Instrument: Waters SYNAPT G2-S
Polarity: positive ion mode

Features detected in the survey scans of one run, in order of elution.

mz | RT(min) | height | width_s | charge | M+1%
427.210 | 9.63 | 3.4e2 | 28 | - | -
465.176 | 9.63 | 3.3e2 | 40 | - | -
222.850 | 9.63 | 3.0e2 | 107 | - | -
443.184 | 9.63 | 2.4e2 | 33 | - | -
353.209 | 9.69 | 1.7e3 | 28 | - | -
199.181 | 9.69 | 1.2e3 | 125 | - | -
185.115 | 9.69 | 8.5e2 | 80 | - | -
268.850 | 9.69 | 7.9e2 | 73 | - | -
252.876 | 9.69 | 6.2e2 | 76 | - | -
152.023 | 9.69 | 5.7e2 | 73 | - | -
239.089 | 9.69 | 5.2e2 | 217 | - | -
153.103 | 9.69 | 5.0e2 | 40 | - | -
216.923 | 9.69 | 4.4e2 | 45 | - | -
285.203 | 9.69 | 4.2e2 | 144 | - | -
472.813 | 9.69 | 4.2e2 | 20 | - | -
359.107 | 9.69 | 3.8e2 | 36 | - | -
352.897 | 9.69 | 3.5e2 | 100 | - | -
191.129 | 9.69 | 3.4e2 | 204 | - | -
287.148 | 9.69 | 3.0e2 | 104 | - | -
332.736 | 9.69 | 2.9e2 | 45 | - | -
493.227 | 9.69 | 2.7e2 | 36 | - | -
216.837 | 9.77 | 1.5e3 | 68 | - | -
245.100 | 9.77 | 1.1e3 | 140 | - | -
337.105 | 9.77 | 9.4e2 | 91 | - | -
224.030 | 9.77 | 9.0e2 | 28 | - | -
336.838 | 9.77 | 7.6e2 | 43 | - | -
207.111 | 9.77 | 7.4e2 | 140 | - | -
352.804 | 9.77 | 6.9e2 | 45 | - | -
289.126 | 9.77 | 6.0e2 | 171 | - | -
368.776 | 9.77 | 5.5e2 | 51 | - | -
333.152 | 9.77 | 5.4e2 | 112 | - | -
339.250 | 9.77 | 5.2e2 | 40 | - | -
245.138 | 9.77 | 5.2e2 | 60 | - | -
357.202 | 9.77 | 4.7e2 | 13 | - | -
333.277 | 9.77 | 4.2e2 | 25 | - | -
413.288 | 9.77 | 4.1e2 | 28 | - | -
399.250 | 9.77 | 3.9e2 | 40 | - | -
402.358 | 9.77 | 3.8e2 | 68 | - | -
185.889 | 9.77 | 3.6e2 | 56 | - | -
540.798 | 9.77 | 3.5e2 | 53 | - | -
137.072 | 9.77 | 3.4e2 | 116 | - | -
250.179 | 9.82 | 1.7e3 | 28 | - | -
187.126 | 9.82 | 1.4e3 | 240 | 1 | 16
405.172 | 9.82 | 1.4e3 | 81 | 1 | 21
332.330 | 9.82 | 9.3e2 | 20 | - | -
427.305 | 9.82 | 6.8e2 | 28 | - | -
325.235 | 9.82 | 5.5e2 | 37 | - | -
149.083 | 9.82 | 5.4e2 | 48 | - | -
352.810 | 9.82 | 5.3e2 | 84 | - | -
631.275 | 9.82 | 4.9e2 | 25 | - | -
320.864 | 9.82 | 4.3e2 | 64 | - | -
135.004 | 9.82 | 4.0e2 | 80 | - | -
194.129 | 9.82 | 3.7e2 | 71 | - | -
681.272 | 9.82 | 3.0e2 | 23 | - | -
234.894 | 9.82 | 2.6e2 | 48 | - | -
200.863 | 9.90 | 1.9e3 | 64 | 1 | 12
341.245 | 9.90 | 1.2e3 | 25 | - | -
174.128 | 9.90 | 1.1e3 | 220 | - | -
201.074 | 9.90 | 1.0e3 | 112 | - | -
382.316 | 9.90 | 7.5e2 | 172 | - | -
175.133 | 9.90 | 5.6e2 | 36 | - | -
316.761 | 9.90 | 5.0e2 | 45 | - | -
229.107 | 9.90 | 3.0e2 | 25 | - | -
498.903 | 9.90 | 3.0e2 | 23 | - | -
488.785 | 9.90 | 2.7e2 | 56 | - | -
349.183 | 9.90 | 2.6e2 | 80 | - | -
171.100 | 9.96 | 1.5e3 | 243 | - | -
257.136 | 9.96 | 1.0e3 | 256 | - | -
430.912 | 9.96 | 8.9e2 | 180 | - | -
271.154 | 9.96 | 8.1e2 | 31 | - | -
533.220 | 9.96 | 4.6e2 | 81 | - | -
384.749 | 9.96 | 4.6e2 | 40 | - | -
343.172 | 9.96 | 3.5e2 | 28 | - | -
172.153 | 9.96 | 3.4e2 | 33 | - | -
593.218 | 9.96 | 3.4e2 | 44 | - | -
154.098 | 9.96 | 3.3e2 | 67 | - | -
218.836 | 9.96 | 3.3e2 | 48 | - | -
294.938 | 9.96 | 3.3e2 | 28 | - | -
257.101 | 9.96 | 2.7e2 | 36 | - | -
243.085 | 9.96 | 2.2e2 | 23 | - | -
213.146 | 10.02 | 1.1e3 | 76 | - | -
148.113 | 10.02 | 1.1e3 | 191 | - | -
229.069 | 10.02 | 7.5e2 | 105 | - | -
381.109 | 10.02 | 6.4e2 | 64 | - | -
449.199 | 10.02 | 6.3e2 | 73 | - | -
354.285 | 10.02 | 5.8e2 | 104 | - | -
177.114 | 10.02 | 5.2e2 | 80 | - | -
201.111 | 10.02 | 4.1e2 | 51 | - | -
151.098 | 10.02 | 3.7e2 | 96 | - | -
167.118 | 10.02 | 3.2e2 | 84 | - | -
187.145 | 10.02 | 2.7e2 | 40 | - | -
556.773 | 10.02 | 2.7e2 | 49 | - | -
357.116 | 10.02 | 2.6e2 | 64 | - | -
221.163 | 10.02 | 2.5e2 | 25 | - | -
301.075 | 10.10 | 1.8e3 | 135 | 1 | 22
182.058 | 10.10 | 1.4e3 | 51 | - | -
261.110 | 10.10 | 1.2e3 | 240 | - | -
236.168 | 10.10 | 1.1e3 | 145 | - | -
176.119 | 10.10 | 8.2e2 | 136 | - | -
303.105 | 10.10 | 5.7e2 | 96 | - | -
313.162 | 10.10 | 5.0e2 | 61 | - | -
136.049 | 10.10 | 3.7e2 | 76 | - | -
350.253 | 10.10 | 3.5e2 | 48 | - | -
274.097 | 10.10 | 3.5e2 | 20 | - | -
401.140 | 10.10 | 3.4e2 | 56 | - | -
203.130 | 10.10 | 2.7e2 | 107 | - | -
133.076 | 10.10 | 2.6e2 | 87 | - | -
134.097 | 10.10 | 2.5e2 | 64 | - | -
279.093 | 10.15 | 1.8e3 | 247 | - | -
136.022 | 10.15 | 7.0e2 | 112 | - | -
218.109 | 10.15 | 5.3e2 | 125 | - | -
289.069 | 10.15 | 4.8e2 | 56 | - | -
179.119 | 10.15 | 4.4e2 | 64 | - | -
180.113 | 10.15 | 4.2e2 | 79 | - | -
249.049 | 10.15 | 3.2e2 | 44 | - | -
558.096 | 10.15 | 2.8e2 | 28 | - | -
165.050 | 10.15 | 2.6e2 | 72 | - | -
273.167 | 10.23 | 1.8e3 | 243 | 1 | 22
361.147 | 10.23 | 1.6e3 | 155 | - | -
421.146 | 10.23 | 8.9e2 | 64 | - | -
332.331 | 10.23 | 7.6e2 | 100 | - | -
284.825 | 10.23 | 4.2e2 | 68 | - | -
352.102 | 10.23 | 3.5e2 | 28 | - | -
167.081 | 10.23 | 3.1e2 | 36 | - | -
127.086 | 10.23 | 2.3e2 | 36 | - | -
130.160 | 10.23 | 2.3e2 | 41 | - | -
383.313 | 10.29 | 1.3e3 | 13 | - | -
284.296 | 10.29 | 1.1e3 | 20 | - | -
243.121 | 10.29 | 9.1e2 | 148 | - | -
247.168 | 10.29 | 5.3e2 | 76 | - | -
376.217 | 10.29 | 5.1e2 | 64 | - | -
259.116 | 10.29 | 5.0e2 | 40 | - | -
151.088 | 10.29 | 4.7e2 | 40 | - | -
163.124 | 10.29 | 4.4e2 | 95 | - | -
135.092 | 10.29 | 3.4e2 | 128 | - | -
230.138 | 10.29 | 3.2e2 | 35 | - | -
277.105 | 10.29 | 2.9e2 | 59 | - | -
373.220 | 10.29 | 2.7e2 | 56 | - | -
349.271 | 10.37 | 8.8e2 | 23 | - | -
240.003 | 10.37 | 4.4e2 | 24 | - | -
637.246 | 10.37 | 3.1e2 | 24 | - | -
204.126 | 10.37 | 2.7e2 | 33 | - | -
327.382 | 10.37 | 2.4e2 | 31 | - | -
230.248 | 10.43 | 6.5e2 | 198 | - | -
285.132 | 10.43 | 4.3e2 | 69 | - | -
342.857 | 10.43 | 4.3e2 | 56 | - | -
352.814 | 10.43 | 3.7e2 | 20 | - | -
141.066 | 10.43 | 3.7e2 | 56 | - | -
153.114 | 10.43 | 3.0e2 | 76 | - | -
258.139 | 10.43 | 2.2e2 | 48 | - | -
182.058 | 10.48 | 9.8e2 | 147 | - | -
331.208 | 10.48 | 6.9e2 | 96 | - | -
305.156 | 10.48 | 5.1e2 | 120 | - | -
377.179 | 10.48 | 3.3e2 | 59 | - | -
164.129 | 10.48 | 3.2e2 | 48 | - | -
761.567 | 10.48 | 2.7e2 | 60 | - | -
181.134 | 10.48 | 2.4e2 | 76 | - | -
164.108 | 10.48 | 2.3e2 | 52 | - | -
126.067 | 10.48 | 1.9e2 | 39 | - | -
524.358 | 10.56 | 1.2e3 | 16 | - | -
368.871 | 10.56 | 5.3e2 | 123 | - | -
151.123 | 10.56 | 5.2e2 | 69 | - | -
331.212 | 10.56 | 5.1e2 | 41 | - | -
802.797 | 10.56 | 4.7e2 | 90 | - | -
294.939 | 10.56 | 4.1e2 | 144 | - | -
206.129 | 10.56 | 3.6e2 | 48 | - | -
377.210 | 10.56 | 3.4e2 | 51 | - | -
353.207 | 10.56 | 3.3e2 | 36 | - | -
182.191 | 10.56 | 2.6e2 | 48 | - | -
520.820 | 10.56 | 2.4e2 | 51 | - | -
158.155 | 10.56 | 1.7e2 | 59 | - | -
441.356 | 10.62 | 1.5e3 | 20 | - | -
181.074 | 10.62 | 3.1e2 | 41 | - | -
232.145 | 10.62 | 3.0e2 | 36 | - | -
630.788 | 10.62 | 2.8e2 | 56 | - | -
271.188 | 10.70 | 6.7e2 | 248 | - | -
401.143 | 10.70 | 4.4e2 | 56 | - | -
304.300 | 10.70 | 3.6e2 | 112 | - | -
289.155 | 10.70 | 3.1e2 | 60 | - | -
177.140 | 10.70 | 2.5e2 | 84 | - | -
208.144 | 10.70 | 2.2e2 | 36 | - | -
221.076 | 10.70 | 1.9e2 | 71 | - | -
261.131 | 10.75 | 9.9e2 | 247 | - | -
381.114 | 10.75 | 3.7e2 | 48 | - | -
452.833 | 10.75 | 3.5e2 | 72 | - | -
834.737 | 10.75 | 2.6e2 | 36 | - | -
421.235 | 10.75 | 2.5e2 | 36 | - | -
665.297 | 10.75 | 2.3e2 | 67 | - | -
110.060 | 10.75 | 2.2e2 | 36 | - | -
259.150 | 10.75 | 2.1e2 | 48 | - | -
163.087 | 10.75 | 1.7e2 | 24 | - | -
498.900 | 10.83 | 4.1e2 | 87 | - | -
241.178 | 10.83 | 3.1e2 | 36 | - | -
282.279 | 10.83 | 2.9e2 | 52 | - | -
559.093 | 10.83 | 2.6e2 | 33 | - | -
380.900 | 10.83 | 2.4e2 | 52 | - | -
121.077 | 10.83 | 2.2e2 | 36 | - | -
315.178 | 10.89 | 8.1e2 | 84 | - | -
148.087 | 10.89 | 8.0e2 | 59 | - | -
245.137 | 10.89 | 3.9e2 | 60 | - | -
398.243 | 10.89 | 3.5e2 | 16 | - | -
240.005 | 10.89 | 3.3e2 | 56 | - | -
480.833 | 10.89 | 3.1e2 | 72 | - | -
229.104 | 10.89 | 3.1e2 | 52 | - | -
600.837 | 10.89 | 1.5e2 | 16 | - | -
148.087 | 10.95 | 1.0e3 | 36 | - | -
139.124 | 10.95 | 5.9e2 | 215 | - | -
546.827 | 10.95 | 5.9e2 | 24 | - | -
164.144 | 10.95 | 3.0e2 | 48 | - | -
178.099 | 10.95 | 2.9e2 | 43 | - | -
217.145 | 10.95 | 2.4e2 | 106 | - | -
383.321 | 10.95 | 2.4e2 | 41 | - | -
181.109 | 10.95 | 2.3e2 | 24 | - | -
289.142 | 10.95 | 1.8e2 | 28 | - | -
164.119 | 11.03 | 7.3e2 | 132 | - | -
370.870 | 11.03 | 4.6e2 | 36 | - | -
165.103 | 11.03 | 4.2e2 | 175 | - | -
175.123 | 11.03 | 3.5e2 | 76 | - | -
188.119 | 11.03 | 3.0e2 | 36 | - | -
400.216 | 11.03 | 2.8e2 | 75 | - | -
187.145 | 11.03 | 2.6e2 | 28 | - | -
215.090 | 11.08 | 7.3e2 | 88 | - | -
233.081 | 11.08 | 5.1e2 | 48 | - | -
301.140 | 11.08 | 4.7e2 | 35 | - | -
367.152 | 11.08 | 4.3e2 | 35 | - | -
318.121 | 11.08 | 3.7e2 | 28 | - | -
150.977 | 11.08 | 3.1e2 | 170 | - | -
174.090 | 11.08 | 2.7e2 | 88 | - | -
180.067 | 11.08 | 1.8e2 | 44 | - | -
262.112 | 11.08 | 1.5e2 | 36 | - | -
166.085 | 11.16 | 9.0e2 | 67 | - | -
104.071 | 11.16 | 3.8e2 | 88 | - | -
329.193 | 11.16 | 3.7e2 | 56 | - | -
153.140 | 11.16 | 2.7e2 | 28 | - | -
126.087 | 11.16 | 2.5e2 | 52 | - | -
179.129 | 11.16 | 2.2e2 | 39 | - | -
824.711 | 11.16 | 2.0e2 | 16 | - | -
231.146 | 11.16 | 2.0e2 | 28 | - | -
329.230 | 11.22 | 4.2e2 | 28 | - | -
614.803 | 11.22 | 3.9e2 | 83 | - | -
100.076 | 11.22 | 3.4e2 | 131 | - | -
562.794 | 11.22 | 3.2e2 | 60 | - | -
549.191 | 11.22 | 3.0e2 | 36 | - | -
274.098 | 11.22 | 2.9e2 | 100 | - | -
165.048 | 11.22 | 2.4e2 | 39 | - | -
172.154 | 11.22 | 2.0e2 | 48 | - | -
598.830 | 11.30 | 6.4e2 | 28 | - | -
630.781 | 11.30 | 4.0e2 | 39 | - | -
122.072 | 11.30 | 2.4e2 | 139 | - | -
558.095 | 11.30 | 2.3e2 | 60 | - | -
193.134 | 11.35 | 4.1e2 | 142 | - | -
229.066 | 11.35 | 4.1e2 | 35 | - | -
277.103 | 11.35 | 3.5e2 | 56 | - | -
430.388 | 11.35 | 2.6e2 | 56 | - | -
740.754 | 11.35 | 2.5e2 | 43 | - | -
792.766 | 11.35 | 2.1e2 | 28 | - | -
205.133 | 11.35 | 2.0e2 | 47 | - | -
582.859 | 11.41 | 6.2e2 | 41 | - | -
178.123 | 11.41 | 4.5e2 | 44 | - | -
172.112 | 11.41 | 3.2e2 | 28 | - | -
192.150 | 11.41 | 2.1e2 | 95 | - | -
180.113 | 11.49 | 4.8e2 | 103 | - | -
750.789 | 11.49 | 4.1e2 | 23 | - | -
196.145 | 11.49 | 3.5e2 | 36 | - | -
327.381 | 11.49 | 2.7e2 | 51 | - | -
180.080 | 11.49 | 2.6e2 | 44 | - | -
398.241 | 11.49 | 2.4e2 | 75 | - | -
302.925 | 11.49 | 1.9e2 | 31 | - | -
121.076 | 11.49 | 1.8e2 | 39 | - | -
308.207 | 11.49 | 1.7e2 | 28 | - | -
377.214 | 11.55 | 3.2e2 | 91 | - | -
251.046 | 11.55 | 2.9e2 | 36 | - | -
714.745 | 11.55 | 2.5e2 | 44 | - | -
356.190 | 11.55 | 2.3e2 | 24 | - | -
317.049 | 11.55 | 2.1e2 | 105 | - | -
650.843 | 11.62 | 5.7e2 | 51 | - | -
231.121 | 11.62 | 4.9e2 | 155 | - | -
368.874 | 11.62 | 4.0e2 | 24 | - | -
164.107 | 11.62 | 3.3e2 | 80 | - | -
173.107 | 11.62 | 2.4e2 | 56 | - | -
259.093 | 11.62 | 2.1e2 | 47 | - | -
463.866 | 11.62 | 1.9e2 | 52 | - | -
373.121 | 11.68 | 1.3e3 | 49 | - | -
357.147 | 11.68 | 1.3e3 | 36 | - | -
352.104 | 11.68 | 3.6e2 | 103 | - | -
194.129 | 11.68 | 3.0e2 | 36 | - | -
485.306 | 11.68 | 2.7e2 | 28 | - | -
234.894 | 11.68 | 2.6e2 | 123 | - | -
604.783 | 11.68 | 2.5e2 | 28 | - | -
141.984 | 11.68 | 2.3e2 | 108 | - | -
327.229 | 11.68 | 2.0e2 | 36 | - | -
191.029 | 11.68 | 2.0e2 | 28 | - | -
698.764 | 11.76 | 5.4e2 | 52 | - | -
593.219 | 11.76 | 3.6e2 | 155 | - | -
218.127 | 11.76 | 2.6e2 | 24 | - | -
284.331 | 11.76 | 2.6e2 | 44 | - | -
182.129 | 11.76 | 2.4e2 | 31 | - | -
345.184 | 11.76 | 1.8e2 | 39 | - | -
137.108 | 11.82 | 9.3e2 | 127 | - | -
441.109 | 11.82 | 4.3e2 | 31 | - | -
329.195 | 11.82 | 4.0e2 | 44 | - | -
818.779 | 11.82 | 2.9e2 | 59 | - | -
268.849 | 11.82 | 1.8e2 | 28 | - | -
389.094 | 11.87 | 7.3e2 | 44 | - | -
780.151 | 11.87 | 7.2e2 | 20 | 1 | 77
153.114 | 11.87 | 3.9e2 | 83 | - | -
165.139 | 11.87 | 3.6e2 | 227 | - | -
681.272 | 11.87 | 3.3e2 | 67 | - | -
166.109 | 11.87 | 3.2e2 | 203 | - | -
786.828 | 11.87 | 2.8e2 | 75 | - | -
362.150 | 11.87 | 2.5e2 | 111 | - | -
124.077 | 11.87 | 2.5e2 | 39 | - | -
373.219 | 11.87 | 2.2e2 | 51 | - | -
209.140 | 11.87 | 1.9e2 | 31 | - | -
121.040 | 11.87 | 1.9e2 | 47 | - | -
363.103 | 11.87 | 1.9e2 | 47 | - | -
779.148 | 11.95 | 7.3e2 | 20 | - | -
179.129 | 11.95 | 4.4e2 | 23 | - | -
656.791 | 11.95 | 3.0e2 | 104 | - | -
759.221 | 11.95 | 3.0e2 | 39 | - | -
441.296 | 11.95 | 2.2e2 | 56 | - | -
489.196 | 11.95 | 2.0e2 | 39 | - | -
395.241 | 11.95 | 1.6e2 | 39 | - | -
297.242 | 12.01 | 3.6e2 | 28 | - | -
366.137 | 12.01 | 3.5e2 | 60 | - | -
509.202 | 12.01 | 2.9e2 | 20 | - | -
220.145 | 12.01 | 2.3e2 | 31 | - | -
210.085 | 12.01 | 2.2e2 | 44 | - | -
184.113 | 12.01 | 2.0e2 | 41 | - | -
214.134 | 12.01 | 1.8e2 | 43 | - | -
537.351 | 12.09 | 6.8e2 | 16 | - | -
546.822 | 12.09 | 6.7e2 | 111 | - | -
353.210 | 12.09 | 3.3e2 | 41 | - | -
758.216 | 12.09 | 2.7e2 | 28 | - | -
548.820 | 12.09 | 2.4e2 | 20 | - | -
425.135 | 12.09 | 2.3e2 | 44 | - | -
504.849 | 12.09 | 2.1e2 | 64 | - | -
393.299 | 12.09 | 1.8e2 | 28 | - | -
582.863 | 12.14 | 5.7e2 | 68 | - | -
163.087 | 12.14 | 2.6e2 | 56 | - | -
207.123 | 12.14 | 2.1e2 | 72 | - | -
530.847 | 12.22 | 7.8e2 | 139 | - | -
396.871 | 12.22 | 4.0e2 | 15 | - | -
261.074 | 12.22 | 3.3e2 | 59 | - | -
611.182 | 12.22 | 3.3e2 | 48 | - | -
374.124 | 12.22 | 3.0e2 | 68 | - | -
368.425 | 12.22 | 2.6e2 | 91 | - | -
370.867 | 12.22 | 2.5e2 | 28 | - | -
199.127 | 12.22 | 2.2e2 | 39 | - | -
328.886 | 12.22 | 2.1e2 | 23 | - | -
768.762 | 12.22 | 1.9e2 | 36 | - | -
113.072 | 12.22 | 1.5e2 | 36 | - | -
233.079 | 12.28 | 8.5e2 | 220 | - | -
342.864 | 12.28 | 3.8e2 | 15 | - | -
167.093 | 12.28 | 3.5e2 | 56 | - | -
417.117 | 12.28 | 2.4e2 | 35 | - | -
665.303 | 12.28 | 2.0e2 | 52 | - | -
845.696 | 12.28 | 1.9e2 | 80 | - | -
421.231 | 12.28 | 1.8e2 | 36 | - | -
123.092 | 12.34 | 1.9e3 | 235 | - | -
114.067 | 12.34 | 8.7e2 | 123 | - | -
301.166 | 12.34 | 5.2e2 | 28 | - | -
245.137 | 12.34 | 4.1e2 | 92 | - | -
562.795 | 12.34 | 4.0e2 | 75 | - | -
350.267 | 12.34 | 3.2e2 | 83 | - | -
646.762 | 12.34 | 2.8e2 | 48 | - | -
245.115 | 12.34 | 2.4e2 | 67 | - | -
231.098 | 12.34 | 2.1e2 | 44 | - | -
719.519 | 12.42 | 3.7e2 | 39 | - | -
189.052 | 12.42 | 3.1e2 | 143 | - | -
289.154 | 12.42 | 2.8e2 | 80 | - | -
204.113 | 12.42 | 2.3e2 | 103 | - | -
132.081 | 12.42 | 2.3e2 | 39 | - | -
640.816 | 12.42 | 1.9e2 | 35 | - | -
221.116 | 12.42 | 1.4e2 | 24 | - | -
139.989 | 12.47 | 5.9e2 | 52 | - | -
137.071 | 12.47 | 4.1e2 | 36 | - | -
201.113 | 12.47 | 3.9e2 | 143 | - | -
337.109 | 12.47 | 3.2e2 | 64 | - | -
400.218 | 12.47 | 3.0e2 | 52 | - | -
461.140 | 12.47 | 2.7e2 | 36 | - | -
199.096 | 12.47 | 2.6e2 | 75 | - | -
202.135 | 12.47 | 2.6e2 | 60 | - | -
631.119 | 12.47 | 1.9e2 | 31 | - | -
289.068 | 12.55 | 7.5e2 | 159 | - | -
175.133 | 12.55 | 5.1e2 | 155 | - | -
277.105 | 12.55 | 2.8e2 | 95 | - | -
283.224 | 12.55 | 2.8e2 | 48 | - | -
156.043 | 12.55 | 2.6e2 | 67 | - | -
705.503 | 12.55 | 2.5e2 | 21 | - | -
203.131 | 12.55 | 2.1e2 | 51 | - | -
200.185 | 12.55 | 1.9e2 | 43 | - | -
817.662 | 12.55 | 1.9e2 | 33 | - | -
231.148 | 12.55 | 1.7e2 | 49 | - | -
179.064 | 12.61 | 1.2e3 | 247 | 1 | 21
271.152 | 12.61 | 9.1e2 | 75 | - | -
166.085 | 12.61 | 7.1e2 | 39 | - | -
761.567 | 12.61 | 4.9e2 | 31 | - | -
166.134 | 12.61 | 3.3e2 | 203 | - | -
356.192 | 12.61 | 3.3e2 | 72 | - | -
